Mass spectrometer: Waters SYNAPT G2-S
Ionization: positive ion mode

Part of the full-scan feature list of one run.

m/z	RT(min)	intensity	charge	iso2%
771.596	14.00	3.4e2	-	-
970.742	14.00	3.2e2	-	-
747.571	14.00	2.9e2	-	-
817.568	14.00	2.8e2	-	-
187.145	14.00	2.7e2	-	-
600.465	14.00	2.5e2	-	-
487.358	14.00	2.4e2	-	-
313.176	14.01	3.1e2	-	-
549.487	14.01	3.1e2	-	-
943.696	14.01	4.8e2	-	-
927.694	14.01	4.6e2	-	-
170.129	14.01	4.0e2	-	-
606.610	14.01	3.9e2	-	-
144.066	14.01	3.8e2	-	-
497.393	14.01	3.3e2	-	-
664.457	14.01	3.3e2	-	-
702.542	14.01	3.3e2	-	-
613.480	14.01	2.4e2	-	-
798.621	14.02	5.1e2	-	-
468.376	14.02	3.3e2	-	-
959.717	14.02	5.6e2	-	-
750.929	14.02	4.3e2	1	-
813.591	14.02	4.0e2	-	-
768.670	14.02	4.0e2	-	-
688.156	14.02	3.5e2	-	-
815.592	14.02	2.7e2	-	-
940.698	14.02	2.4e2	-	-
831.591	14.02	2.4e2	-	-
997.760	14.02	2.4e2	-	-
640.619	14.03	4.9e2	-	-
930.717	14.03	4.7e2	1	-
787.599	14.03	4.5e2	-	-
746.561	14.03	3.2e2	-	-
639.503	14.03	3.6e2	-	-
366.139	14.03	3.3e2	-	-
929.690	14.03	3.1e2	-	-
973.695	14.03	2.9e2	-	-
811.635	14.03	2.9e2	-	-
623.297	14.03	2.7e2	-	-
977.726	14.03	2.6e2	-	-
647.346	14.03	2.6e2	-	-
942.718	14.03	2.3e2	-	-
923.709	14.03	4.3e2	-	-
788.585	14.03	4.2e2	-	-
840.575	14.03	4.0e2	-	-
333.335	14.03	3.9e2	-	-
769.595	14.03	3.8e2	-	-
949.709	14.03	3.4e2	-	-
778.656	14.03	3.4e2	-	-
407.337	14.03	3.1e2	-	-
748.418	14.03	2.9e2	-	-
757.593	14.03	2.7e2	-	-
780.672	14.03	2.6e2	-	-
691.518	14.03	2.6e2	-	-
702.529	14.04	5.2e2	1	-
575.510	14.04	4.2e2	-	-
956.718	14.04	3.8e2	-	-
971.679	14.04	3.1e2	-	-
806.651	14.04	2.4e2	-	-
898.659	14.05	2.4e2	-	-
941.714	14.08	5.1e2	-	-
935.738	14.08	4.4e2	-	-
818.584	14.08	3.4e2	-	-
773.602	14.08	3.0e2	-	-
871.589	14.08	2.9e2	-	-
957.707	14.08	2.8e2	-	-
399.309	14.08	2.6e2	-	-
327.235	14.08	4.5e2	-	-
827.639	14.08	4.1e2	-	-
658.518	14.08	3.9e2	-	-
941.681	14.08	3.7e2	-	-
657.586	14.08	3.7e2	-	-
608.357	14.08	3.6e2	-	-
401.381	14.08	3.2e2	-	-
869.718	14.08	3.2e2	-	-
989.688	14.08	3.1e2	-	-
914.744	14.08	3.0e2	-	-
770.402	14.08	2.8e2	-	-
901.714	14.08	2.5e2	-	-
279.232	14.09	4.7e2	-	-
576.507	14.09	4.5e2	-	-
995.751	14.09	3.4e2	-	-
716.545	14.09	3.2e2	-	-
947.725	14.09	2.9e2	-	-
812.620	14.09	2.7e2	-	-
924.696	14.09	2.4e2	-	-
943.726	14.10	4.8e2	-	-
959.734	14.10	3.9e2	-	-
945.707	14.10	3.5e2	-	-
311.295	14.10	3.1e2	-	-
937.732	14.10	2.6e2	-	-
614.488	14.10	4.9e2	-	-
632.625	14.10	4.7e2	-	-
468.377	14.10	4.2e2	-	-
613.480	14.10	4.0e2	-	-
368.424	14.10	3.5e2	-	-
507.408	14.10	3.4e2	-	-
853.733	14.10	3.2e2	-	-
527.388	14.10	3.1e2	-	-
857.608	14.10	2.8e2	-	-
